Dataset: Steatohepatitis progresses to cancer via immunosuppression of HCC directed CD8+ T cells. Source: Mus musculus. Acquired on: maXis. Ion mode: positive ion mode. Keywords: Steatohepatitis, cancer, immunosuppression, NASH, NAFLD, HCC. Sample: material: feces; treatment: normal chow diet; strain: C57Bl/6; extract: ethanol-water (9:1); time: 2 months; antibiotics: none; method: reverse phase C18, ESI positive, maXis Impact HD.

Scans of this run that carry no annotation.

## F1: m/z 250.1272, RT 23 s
peak	Ion m/z	I(rel)
1	96.045	67
2	117.053	125
3	126.055	92
4	131.058	171
5	132.102	85
6	136.063	275
7	137.045	206
8	138.055	78
9	144.063	134
10	172.100	84
11	186.110	561
12	196.097	191
13	204.084	232
14	204.123	250
15	214.106	244
16	232.115	999
17	233.123	72
18	250.125	666

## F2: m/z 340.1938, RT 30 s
peak	Ion m/z	I(rel)
1	86.098	344
2	132.101	999
3	133.107	67
4	136.081	78
5	137.044	58
6	143.031	58
7	144.075	60
8	159.024	87
9	163.082	65
10	174.090	106
11	182.078	78
12	287.151	67
13	293.053	95
14	311.196	113
15	313.205	71
16	321.020	67
17	331.222	178
18	332.145	67

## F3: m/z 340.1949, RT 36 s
peak	Ion m/z	I(rel)
1	86.097	378
2	120.089	134
3	132.101	999
4	133.102	238
5	134.114	110
6	136.075	74
7	140.079	77
8	163.030	104
9	175.114	80
10	182.083	175
11	245.021	80
12	249.087	86
13	253.069	80
14	293.277	101
15	295.096	86
16	311.062	274
17	311.191	166
18	338.102	80

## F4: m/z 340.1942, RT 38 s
peak	Ion m/z	I(rel)
1	86.098	199
2	132.101	999
3	133.107	160
4	148.054	48
5	149.003	70
6	166.086	51
7	169.052	51
8	204.126	58
9	213.118	48
10	225.023	56
11	276.176	48
12	311.186	71
13	329.199	133
14	331.213	90
15	333.133	53
16	338.033	54
17	338.101	46
18	340.198	48

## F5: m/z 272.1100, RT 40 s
peak	Ion m/z	I(rel)
1	122.059	96
2	130.046	81
3	130.084	87
4	158.095	90
5	159.035	78
6	167.021	99
7	175.110	84
8	181.059	93
9	189.003	90
10	212.068	81
11	225.996	102
12	231.083	81
13	251.108	81
14	253.109	90
15	254.099	141
16	261.035	87
17	270.129	99
18	272.107	999

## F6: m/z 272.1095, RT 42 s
peak	Ion m/z	I(rel)
1	80.052	65
2	85.028	80
3	121.066	119
4	171.146	67
5	184.941	70
6	186.976	88
7	189.093	78
8	194.077	67
9	196.034	67
10	211.107	114
11	213.165	135
12	226.127	73
13	230.099	73
14	241.059	70
15	252.058	67
16	253.028	122
17	270.104	88
18	272.107	999

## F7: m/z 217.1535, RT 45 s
peak	Ion m/z	I(rel)
1	85.085	104
2	86.095	87
3	109.101	87
4	110.059	111
5	125.060	94
6	143.044	107
7	147.109	127
8	152.095	90
9	154.116	101
10	158.047	134
11	183.011	114
12	191.022	101
13	193.001	101
14	193.139	97
15	200.129	168
16	202.142	101
17	208.118	90
18	217.151	999

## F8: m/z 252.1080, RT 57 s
peak	Ion m/z	I(rel)
1	96.046	75
2	98.974	67
3	99.047	80
4	123.056	70
5	126.045	80
6	135.990	83
7	136.061	771
8	137.044	999
9	161.071	70
10	178.053	112
11	183.049	78
12	204.055	86
13	204.084	86
14	206.120	121
15	210.121	70
16	216.085	80
17	223.132	83
18	230.135	88

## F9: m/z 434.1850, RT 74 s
peak	Ion m/z	I(rel)
1	127.089	92
2	130.998	75
3	159.026	68
4	159.064	60
5	166.091	79
6	167.032	62
7	169.097	79
8	182.135	75
9	201.067	87
10	252.176	68
11	260.110	66
12	275.017	62
13	302.014	64
14	325.685	75
15	353.113	66
16	392.160	70
17	417.195	66
18	434.187	999

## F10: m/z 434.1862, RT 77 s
peak	Ion m/z	I(rel)
1	136.064	79
2	137.044	102
3	145.972	94
4	159.029	99
5	159.059	94
6	169.096	124
7	189.127	92
8	201.069	136
9	204.977	119
10	235.055	114
11	245.044	84
12	254.028	89
13	274.141	92
14	323.148	129
15	340.016	82
16	347.158	82
17	350.167	82
18	434.186	999

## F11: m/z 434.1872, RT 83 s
peak	Ion m/z	I(rel)
1	146.028	74
2	159.059	52
3	169.098	46
4	185.080	66
5	201.068	157
6	215.090	54
7	272.104	51
8	285.109	47
9	302.034	52
10	306.137	52
11	313.200	47
12	314.120	61
13	315.170	49
14	347.091	59
15	365.240	54
16	387.232	59
17	432.213	76
18	434.187	999

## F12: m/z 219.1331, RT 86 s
peak	Ion m/z	I(rel)
1	85.068	365
2	86.100	269
3	90.055	516
4	102.970	258
5	125.994	301
6	132.105	451
7	136.070	290
8	137.046	258
9	163.052	290
10	175.057	419
11	175.989	451
12	176.028	344
13	198.099	387
14	201.126	279
15	202.103	817
16	203.140	344
17	211.058	322
18	219.129	999

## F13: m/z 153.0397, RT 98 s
peak	Ion m/z	I(rel)
1	110.033	51
2	112.037	55
3	112.087	66
4	130.967	46
5	131.974	37
6	136.016	53
7	138.019	64
8	153.038	999

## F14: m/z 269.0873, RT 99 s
peak	Ion m/z	I(rel)
1	82.066	170
2	85.103	160
3	120.078	278
4	123.048	134
5	130.058	149
6	150.059	139
7	152.055	402
8	153.039	999
9	154.042	304
10	155.971	139
11	175.118	144
12	187.048	139
13	207.083	165
14	211.140	463
15	248.975	144
16	250.067	160
17	250.108	196
18	256.010	190

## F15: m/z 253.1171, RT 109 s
peak	Ion m/z	I(rel)
1	120.082	112
2	130.085	66
3	137.047	144
4	148.110	108
5	150.057	110
6	156.080	100
7	166.088	162
8	166.128	70
9	175.118	86
10	208.093	112
11	221.135	90
12	226.149	78
13	232.137	112
14	234.121	177
15	235.095	148
16	235.152	78
17	237.117	116
18	253.116	999

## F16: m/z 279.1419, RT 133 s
peak	Ion m/z	I(rel)
1	84.083	104
2	86.093	149
3	110.070	58
4	114.066	837
5	115.070	90
6	120.080	135
7	147.116	57
8	149.076	235
9	159.091	92
10	162.053	62
11	175.119	113
12	216.112	106
13	236.041	70
14	238.040	65
15	261.125	162
16	262.121	75
17	262.155	66
18	279.144	999

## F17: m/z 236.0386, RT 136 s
peak	Ion m/z	I(rel)
1	86.099	402
2	118.031	262
3	120.083	320
4	146.070	141
5	151.073	165
6	160.077	252
7	162.053	892
8	180.092	204
9	185.037	175
10	190.080	179
11	190.107	150
12	192.142	165
13	203.126	145
14	213.024	257
15	215.780	160
16	221.021	402
17	229.127	276
18	236.037	999

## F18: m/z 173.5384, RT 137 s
peak	Ion m/z	I(rel)
1	86.099	285
2	98.936	143
3	100.024	195
4	124.120	125
5	127.114	177
6	129.101	125
7	132.098	342
8	139.017	143
9	144.044	216
10	148.038	281
11	150.015	208
12	152.119	173
13	155.107	138
14	161.010	999
15	162.030	311
16	162.056	147
17	170.015	463
18	171.035	138

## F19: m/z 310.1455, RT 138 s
peak	Ion m/z	I(rel)
1	86.097	44
2	88.037	18
3	100.021	33
4	110.070	25
5	129.101	23
6	139.048	20
7	145.060	25
8	146.026	358
9	147.026	26
10	162.054	23
11	173.129	18
12	178.127	22
13	183.085	25
14	201.122	20
15	293.145	21
16	308.157	35
17	308.199	40
18	310.145	999

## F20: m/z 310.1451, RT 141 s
peak	Ion m/z	I(rel)
1	86.098	108
2	110.070	49
3	120.082	88
4	128.071	50
5	130.050	72
6	133.066	47
7	136.071	44
8	146.027	267
9	147.031	59
10	147.115	54
11	160.081	71
12	192.063	82
13	234.156	75
14	262.151	80
15	265.148	45
16	276.161	45
17	308.160	106
18	310.145	999

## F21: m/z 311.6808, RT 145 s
peak	Ion m/z	I(rel)
1	84.082	328
2	114.066	784
3	120.080	862
4	129.101	695
5	130.089	421
6	131.081	656
7	147.109	269
8	159.075	515
9	177.099	273
10	205.090	320
11	236.092	402
12	254.126	250
13	278.104	437
14	302.670	515
15	309.673	293
16	310.117	375
17	310.179	898
18	311.680	999

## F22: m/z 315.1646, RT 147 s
peak	Ion m/z	I(rel)
1	86.096	151
2	114.067	999
3	118.064	77
4	164.108	111
5	205.105	81
6	215.136	122
7	236.089	150
8	250.106	103
9	253.120	307
10	254.121	113
11	260.093	80
12	277.117	85
13	278.102	299
14	279.107	215
15	298.168	134
16	313.141	302
17	313.169	280
18	315.165	971

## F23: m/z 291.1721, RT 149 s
peak	Ion m/z	I(rel)
1	86.096	677
2	111.078	217
3	121.074	238
4	121.104	217
5	131.053	289
6	132.083	685
7	140.072	242
8	180.034	222
9	182.119	222
10	200.125	460
11	237.144	230
12	245.092	702
13	256.154	489
14	263.174	247
15	268.120	205
16	274.161	945
17	289.121	242
18	291.174	999

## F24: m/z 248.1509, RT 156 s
peak	Ion m/z	I(rel)
1	112.114	36
2	119.049	54
3	120.055	31
4	146.065	39
5	155.116	233
6	172.144	31
7	210.064	54
8	211.078	33
9	211.105	32
10	212.175	41
11	225.088	665
12	226.095	92
13	227.149	69
14	229.201	247
15	230.204	50
16	239.103	40
17	240.133	67
18	248.151	999

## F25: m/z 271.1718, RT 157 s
peak	Ion m/z	I(rel)
1	107.049	311
2	112.112	123
3	129.142	46
4	135.043	45
5	147.042	38
6	150.066	124
7	155.116	80
8	165.090	185
9	166.092	51
10	168.127	37
11	189.130	211
12	191.069	999
13	192.072	112
14	212.172	50
15	229.200	210
16	230.201	33
17	250.166	65
18	271.173	309

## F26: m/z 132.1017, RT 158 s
peak	Ion m/z	I(rel)
1	86.098	999
2	106.999	101
3	118.919	65
4	122.018	49
5	127.050	125
6	132.103	817

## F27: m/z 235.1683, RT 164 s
peak	Ion m/z	I(rel)
1	81.070	382
2	119.082	478
3	121.101	808
4	126.096	404
5	131.073	510
6	134.105	351
7	145.106	467
8	155.060	648
9	173.112	361
10	173.131	914
11	175.149	999
12	177.043	361
13	188.139	382
14	189.144	435
15	193.085	446
16	203.257	446
17	214.113	393
18	217.151	585

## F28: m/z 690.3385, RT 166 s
peak	Ion m/z	I(rel)
1	173.057	65
2	201.120	76
3	211.139	57
4	212.069	120
5	213.082	78
6	213.122	999
7	214.126	90
8	248.089	76
9	257.104	55
10	285.118	64
11	329.111	171
12	347.133	91
13	424.182	64
14	442.195	74
15	451.169	89
16	687.338	88
17	688.353	88
18	690.335	694

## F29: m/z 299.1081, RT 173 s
peak	Ion m/z	I(rel)
1	86.100	86
2	124.075	46
3	129.101	61
4	151.047	60
5	174.025	61
6	174.119	46
7	210.112	111
8	224.084	57
9	234.168	50
10	249.066	49
11	255.096	50
12	255.150	60
13	258.101	46
14	259.143	47
15	279.091	82
16	279.148	53
17	297.147	117
18	299.111	999

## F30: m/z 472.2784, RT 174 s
peak	Ion m/z	I(rel)
1	86.098	113
2	114.101	57
3	137.058	135
4	200.126	44
5	206.115	173
6	213.120	50
7	236.125	130
8	255.101	45
9	276.203	52
10	277.192	50
11	410.205	42
12	422.265	46
13	453.186	52
14	469.202	43
15	470.176	49
16	470.224	101
17	470.296	61
18	472.279	999

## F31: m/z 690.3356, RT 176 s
peak	Ion m/z	I(rel)
1	129.102	91
2	136.074	85
3	177.050	104
4	213.121	999
5	214.128	99
6	230.080	113
7	248.094	218
8	266.101	116
9	293.122	91
10	301.118	90
11	311.104	87
12	319.135	110
13	329.115	165
14	523.204	90
15	636.314	88
16	672.334	134
17	688.362	120
18	690.342	558

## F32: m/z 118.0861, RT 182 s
peak	Ion m/z	I(rel)
1	95.531	148
2	118.084	999

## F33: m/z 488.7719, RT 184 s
peak	Ion m/z	I(rel)
1	84.082	304
2	86.098	565
3	120.080	300
4	233.163	180
5	261.159	571
6	277.119	209
7	350.194	176
8	373.202	199
9	390.208	268
10	426.991	170
11	429.206	163
12	432.726	196
13	469.169	183
14	486.178	251
15	486.252	268
16	487.160	173
17	487.224	369
18	488.772	999

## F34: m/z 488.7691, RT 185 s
peak	Ion m/z	I(rel)
1	86.098	574
2	87.100	291
3	116.069	273
4	120.082	893
5	121.064	259
6	145.057	370
7	200.109	278
8	215.137	310
9	227.107	384
10	233.161	500
11	261.162	305
12	358.178	259
13	373.206	240
14	378.166	319
15	486.273	708
16	486.938	356
17	487.225	333
18	488.772	999

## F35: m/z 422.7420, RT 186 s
peak	Ion m/z	I(rel)
1	86.098	226
2	88.041	67
3	147.112	219
4	181.062	60
5	200.138	88
6	201.122	999
7	202.082	80
8	202.127	136
9	229.118	275
10	244.090	122
11	260.196	100
12	313.185	59
13	357.176	81
14	365.231	92
15	405.221	67
16	421.203	85
17	421.232	86
18	422.744	436

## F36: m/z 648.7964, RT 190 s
peak	Ion m/z	I(rel)
1	120.082	247
2	160.089	168
3	177.055	187
4	279.126	191
5	288.200	217
6	294.082	172
7	321.141	662
8	356.153	225
9	369.156	198
10	451.261	187
11	489.300	180
12	632.253	206
13	643.310	206
14	645.262	202
15	645.347	281
16	646.259	187
17	646.299	210
18	648.791	999

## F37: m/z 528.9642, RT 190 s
peak	Ion m/z	I(rel)
1	86.097	501
2	120.080	411
3	187.107	210
4	187.143	173
5	202.088	168
6	204.108	150
7	213.125	318
8	215.137	483
9	229.156	230
10	233.164	273
11	261.159	205
12	406.184	153
13	426.256	258
14	513.300	158
15	526.223	213
16	526.299	333
17	527.251	315
18	528.968	999

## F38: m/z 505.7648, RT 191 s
peak	Ion m/z	I(rel)
1	120.082	637
2	136.078	234
3	147.108	137
4	159.093	168
5	173.131	142
6	199.105	140
7	201.056	137
8	217.134	144
9	244.100	149
10	258.143	199
11	267.149	253
12	277.115	196
13	295.137	208
14	373.208	213
15	503.237	246
16	503.293	137
17	504.216	180
18	505.765	999

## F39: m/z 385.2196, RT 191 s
peak	Ion m/z	I(rel)
1	95.085	120
2	116.068	120
3	147.114	146
4	252.061	101
5	253.160	105
6	273.184	129
7	297.140	99
8	323.103	110
9	339.208	99
10	340.131	105
11	341.107	198
12	347.205	292
13	365.191	241
14	366.199	200
15	383.141	114
16	383.201	223
17	383.691	99
18	385.218	999

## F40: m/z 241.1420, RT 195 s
peak	Ion m/z	I(rel)
1	84.084	69
2	86.095	84
3	95.088	65
4	97.064	67
5	107.087	80
6	115.038	119
7	128.072	84
8	129.054	78
9	130.064	99
10	145.060	69
11	156.113	69
12	157.087	89
13	170.164	67
14	195.135	175
15	219.984	93
16	224.144	84
17	232.109	71
18	241.143	999

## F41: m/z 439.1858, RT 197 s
peak	Ion m/z	I(rel)
1	86.097	395
2	116.073	236
3	120.082	197
4	147.051	191
5	156.075	200
6	183.149	206
7	185.161	266
8	211.140	200
9	213.161	257
10	265.097	206
11	419.223	194
12	422.167	338
13	436.221	215
14	436.253	245
15	436.297	194
16	437.191	326
17	437.249	284
18	439.184	999

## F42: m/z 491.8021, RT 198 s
peak	Ion m/z	I(rel)
1	86.096	929
2	185.165	340
3	199.104	273
4	213.127	188
5	213.161	851
6	214.161	208
7	215.118	175
8	218.135	233
9	227.103	175
10	326.235	336
11	329.180	213
12	385.725	438
13	436.276	503
14	489.228	185
15	489.279	258
16	490.221	228
17	490.262	285
18	491.797	999

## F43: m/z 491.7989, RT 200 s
peak	Ion m/z	I(rel)
1	86.101	999
2	129.102	427
3	130.085	421
4	185.163	880
5	213.156	842
6	227.098	373
7	245.129	302
8	326.255	313
9	329.181	297
10	377.193	308
11	385.724	491
12	453.249	319
13	475.210	356
14	484.263	335
15	489.254	378
16	490.214	394
17	490.243	324
18	490.285	643

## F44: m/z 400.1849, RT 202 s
peak	Ion m/z	I(rel)
1	173.134	193
2	197.090	193
3	205.092	215
4	222.109	202
5	229.152	202
6	235.144	206
7	283.053	215
8	295.137	241
9	332.852	202
10	343.082	232
11	355.080	245
12	358.175	215
13	385.225	259
14	398.142	285
15	398.194	346
16	398.243	390
17	398.286	206
18	400.184	999

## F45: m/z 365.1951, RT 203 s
peak	Ion m/z	I(rel)
1	161.096	541
2	179.049	494
3	209.128	505
4	232.959	553
5	242.156	482
6	247.150	553
7	248.101	517
8	250.122	505
9	255.050	482
10	257.189	482
11	307.001	576
12	319.192	611
13	327.223	999
14	330.152	682
15	337.197	541
16	363.161	776
17	363.218	600
18	365.190	870

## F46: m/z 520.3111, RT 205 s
peak	Ion m/z	I(rel)
1	86.098	369
2	120.079	149
3	143.117	333
4	171.113	385
5	199.106	220
6	204.135	153
7	227.100	241
8	270.181	999
9	301.152	128
10	318.183	131
11	383.266	844
12	384.265	220
13	435.254	255
14	436.754	202
15	509.271	135
16	517.272	217
17	518.266	144
18	520.311	744

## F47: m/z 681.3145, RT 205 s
peak	Ion m/z	I(rel)
1	229.152	125
2	239.110	189
3	287.137	376
4	298.135	134
5	305.147	269
6	327.136	465
7	355.161	191
8	496.241	999
9	497.249	220
10	522.221	173
11	540.238	452
12	591.277	514
13	635.272	257
14	636.273	140
15	657.368	146
16	678.330	146
17	678.361	160
18	679.353	197

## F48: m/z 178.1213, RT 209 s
peak	Ion m/z	I(rel)
1	119.084	68
2	149.005	82
3	165.100	118
4	168.020	125
5	175.082	107
6	178.123	999

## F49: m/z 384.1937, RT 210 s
peak	Ion m/z	I(rel)
1	86.096	514
2	114.054	355
3	124.073	311
4	130.085	326
5	151.122	449
6	156.080	441
7	210.087	340
8	213.124	333
9	321.073	311
10	333.177	304
11	354.670	304
12	366.213	333
13	373.128	297
14	378.705	355
15	382.127	470
16	382.146	507
17	382.196	376
18	382.229	999

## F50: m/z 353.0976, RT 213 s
peak	Ion m/z	I(rel)
1	107.086	71
2	114.051	65
3	123.119	72
4	135.079	90
5	146.065	69
6	189.104	74
7	201.118	69
8	222.155	76
9	231.003	65
10	247.172	67
11	262.123	69
12	307.161	114
13	313.155	80
14	315.197	138
15	351.130	71
16	351.175	134
17	351.209	116
18	353.100	999

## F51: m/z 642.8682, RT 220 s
peak	Ion m/z	I(rel)
1	86.097	78
2	113.060	55
3	129.101	80
4	136.075	59
5	158.095	55
6	171.111	62
7	181.100	58
8	211.143	88
9	255.145	67
10	295.138	99
11	312.187	68
12	529.184	58
13	586.358	53
14	633.864	53
15	640.300	67
16	640.370	92
17	641.339	69
18	642.872	999

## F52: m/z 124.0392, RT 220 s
peak	Ion m/z	I(rel)
1	113.959	57
2	124.039	999

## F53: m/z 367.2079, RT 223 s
peak	Ion m/z	I(rel)
1	120.079	142
2	129.100	96
3	183.080	101
4	186.127	120
5	189.126	116
6	195.127	111
7	198.054	99
8	250.128	89
9	285.148	91
10	321.235	96
11	328.823	106
12	341.203	113
13	346.091	132
14	347.178	87
15	347.205	120
16	356.118	113
17	365.191	200
18	367.210	999

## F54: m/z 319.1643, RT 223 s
peak	Ion m/z	I(rel)
1	132.082	98
2	134.062	100
3	136.073	87
4	145.106	98
5	148.075	621
6	149.082	88
7	166.085	933
8	167.089	229
9	194.081	999
10	230.114	103
11	247.101	123
12	258.937	90
13	273.157	337
14	291.170	369
15	301.154	945
16	302.100	116
17	317.124	88
18	319.160	758

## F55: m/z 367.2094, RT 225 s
peak	Ion m/z	I(rel)
1	120.083	92
2	131.084	140
3	132.080	97
4	161.117	99
5	173.099	116
6	238.068	114
7	252.120	92
8	264.702	99
9	267.110	104
10	297.182	99
11	303.200	213
12	324.116	150
13	348.226	140
14	357.721	116
15	365.136	128
16	365.192	273
17	365.692	152
18	367.208	999

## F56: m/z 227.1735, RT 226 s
peak	Ion m/z	I(rel)
1	84.081	56
2	86.099	97
3	133.063	71
4	144.104	73
5	153.005	46
6	154.157	129
7	162.114	65
8	170.078	54
9	182.154	76
10	195.140	54
11	196.092	66
12	197.157	53
13	199.181	155
14	205.064	56
15	206.167	51
16	207.116	48
17	219.149	56
18	227.175	999

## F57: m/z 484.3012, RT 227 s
peak	Ion m/z	I(rel)
1	84.083	42
2	86.097	69
3	110.074	41
4	120.083	43
5	137.064	46
6	156.077	90
7	157.135	38
8	159.113	40
9	173.131	51
10	293.206	43
11	294.127	38
12	355.188	39
13	438.301	62
14	466.292	89
15	481.239	50
16	482.210	54
17	482.280	88
18	484.298	999

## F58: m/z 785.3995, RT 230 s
peak	Ion m/z	I(rel)
1	132.084	590
2	213.124	295
3	240.099	54
4	256.149	57
5	260.139	94
6	279.133	49
7	288.136	270
8	359.211	64
9	382.180	49
10	387.204	634
11	388.211	98
12	389.208	50
13	399.198	60
14	471.319	46
15	545.292	152
16	573.284	293
17	574.289	146
18	785.398	999

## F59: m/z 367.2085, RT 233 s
peak	Ion m/z	I(rel)
1	86.098	113
2	100.074	86
3	107.086	90
4	123.043	84
5	193.100	66
6	193.182	72
7	207.101	74
8	277.130	70
9	307.096	66
10	312.059	68
11	326.116	82
12	331.189	143
13	348.215	72
14	353.209	80
15	365.140	80
16	365.198	137
17	365.255	68
18	367.209	999

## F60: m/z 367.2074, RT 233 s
peak	Ion m/z	I(rel)
1	86.097	205
2	116.072	121
3	152.065	107
4	155.082	154
5	176.123	157
6	209.040	154
7	212.119	213
8	235.124	112
9	288.190	115
10	305.175	126
11	313.132	115
12	329.194	115
13	339.227	157
14	355.187	121
15	365.189	185
16	365.272	132
17	365.697	135
18	367.207	999

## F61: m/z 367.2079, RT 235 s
peak	Ion m/z	I(rel)
1	83.086	82
2	107.051	80
3	124.076	128
4	145.102	101
5	163.113	101
6	250.146	94
7	303.180	103
8	303.195	103
9	311.203	84
10	315.164	84
11	320.090	92
12	331.196	126
13	347.176	124
14	349.245	103
15	350.238	90
16	365.139	160
17	365.188	212
18	367.209	999

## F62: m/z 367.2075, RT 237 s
peak	Ion m/z	I(rel)
1	81.072	72
2	86.098	160
3	120.077	83
4	227.179	79
5	243.174	69
6	283.089	83
7	292.143	74
8	306.150	72
9	330.227	87
10	349.112	76
11	349.176	74
12	350.202	70
13	363.146	79
14	365.157	137
15	365.193	238
16	365.279	108
17	365.703	96
18	367.205	999

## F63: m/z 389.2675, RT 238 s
peak	Ion m/z	I(rel)
1	104.070	458
2	130.064	188
3	137.059	183
4	203.070	166
5	219.095	170
6	235.168	231
7	239.099	179
8	249.183	192
9	255.168	188
10	268.125	192
11	271.176	179
12	353.243	497
13	371.151	323
14	371.255	550
15	381.199	231
16	387.219	270
17	387.260	205
18	389.267	999

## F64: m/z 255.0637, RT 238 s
peak	Ion m/z	I(rel)
1	98.975	105
2	105.071	105
3	110.060	121
4	149.012	133
5	172.094	219
6	181.062	133
7	193.055	113
8	195.139	133
9	199.071	183
10	208.077	137
11	213.100	125
12	228.093	105
13	231.062	101
14	234.068	109
15	235.148	187
16	236.055	117
17	240.138	105
18	255.064	999

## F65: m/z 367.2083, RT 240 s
peak	Ion m/z	I(rel)
1	114.062	111
2	119.084	105
3	221.117	113
4	222.092	116
5	227.122	133
6	240.824	108
7	249.094	97
8	305.158	94
9	326.151	100
10	336.097	94
11	337.105	105
12	347.181	119
13	348.217	100
14	351.182	136
15	358.679	100
16	365.134	152
17	365.201	205
18	367.205	999

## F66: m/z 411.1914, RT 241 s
peak	Ion m/z	I(rel)
1	86.098	89
2	119.050	116
3	145.027	134
4	147.044	415
5	149.058	92
6	161.095	82
7	177.053	999
8	227.076	73
9	235.052	122
10	235.141	330
11	248.128	79
12	261.120	79
13	265.154	311
14	392.705	83
15	393.267	83
16	409.219	236
17	409.264	171
18	411.197	656

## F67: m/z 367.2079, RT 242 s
peak	Ion m/z	I(rel)
1	179.069	117
2	195.061	88
3	195.114	93
4	208.133	100
5	226.091	91
6	253.084	98
7	254.175	91
8	275.096	107
9	279.185	114
10	301.117	91
11	307.160	145
12	316.149	110
13	348.214	107
14	349.191	102
15	365.142	93
16	365.189	229
17	365.282	134
18	367.206	999

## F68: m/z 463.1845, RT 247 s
peak	Ion m/z	I(rel)
1	151.083	40
2	153.092	55
3	157.135	67
4	159.091	42
5	177.054	60
6	185.124	61
7	187.112	47
8	278.083	42
9	365.152	47
10	374.714	82
11	404.180	45
12	415.267	77
13	420.266	42
14	460.258	90
15	460.348	96
16	461.250	120
17	461.295	101
18	463.183	999

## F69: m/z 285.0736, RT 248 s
peak	Ion m/z	I(rel)
1	84.082	207
2	111.115	119
3	128.104	115
4	129.075	131
5	135.048	219
6	163.107	143
7	169.099	131
8	170.068	131
9	173.086	139
10	174.063	131
11	195.087	123
12	201.128	123
13	241.145	147
14	242.056	290
15	258.151	119
16	260.150	179
17	267.104	171
18	285.072	999

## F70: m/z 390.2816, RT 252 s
peak	Ion m/z	I(rel)
1	86.062	88
2	104.070	135
3	139.117	90
4	171.113	84
5	173.075	101
6	204.158	130
7	211.004	97
8	215.098	133
9	228.048	109
10	249.151	93
11	276.180	99
12	347.165	93
13	353.242	107
14	355.263	101
15	360.163	103
16	371.254	137
17	372.264	107
18	390.281	999

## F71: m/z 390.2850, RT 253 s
peak	Ion m/z	I(rel)
1	104.071	441
2	132.100	152
3	133.096	191
4	137.095	168
5	173.117	144
6	176.108	219
7	179.104	152
8	204.157	187
9	207.963	144
10	230.115	187
11	260.870	156
12	265.085	152
13	336.233	160
14	339.025	160
15	344.193	164
16	353.231	219
17	373.247	176
18	390.280	999

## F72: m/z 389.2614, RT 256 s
peak	Ion m/z	I(rel)
1	104.070	385
2	114.069	360
3	121.100	360
4	128.068	450
5	179.106	418
6	184.077	410
7	194.120	393
8	204.157	720
9	206.086	426
10	229.159	311
11	275.128	369
12	308.175	450
13	317.067	393
14	328.180	336
15	335.181	393
16	335.959	336
17	371.257	999
18	387.191	459

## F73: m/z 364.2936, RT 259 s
peak	Ion m/z	I(rel)
1	85.068	98
2	125.098	96
3	162.128	93
4	174.085	124
5	206.035	118
6	225.083	93
7	274.174	93
8	292.957	93
9	326.243	96
10	327.167	93
11	331.218	104
12	335.263	349
13	340.685	104
14	341.743	96
15	346.293	155
16	357.243	132
17	362.250	93
18	364.296	999

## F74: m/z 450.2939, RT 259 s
peak	Ion m/z	I(rel)
1	105.057	59
2	139.048	59
3	156.076	122
4	164.103	61
5	165.068	77
6	178.084	57
7	209.115	62
8	235.140	61
9	274.168	59
10	291.171	52
11	392.170	64
12	404.295	90
13	434.487	57
14	447.188	53
15	447.278	75
16	448.230	58
17	448.283	93
18	450.295	999
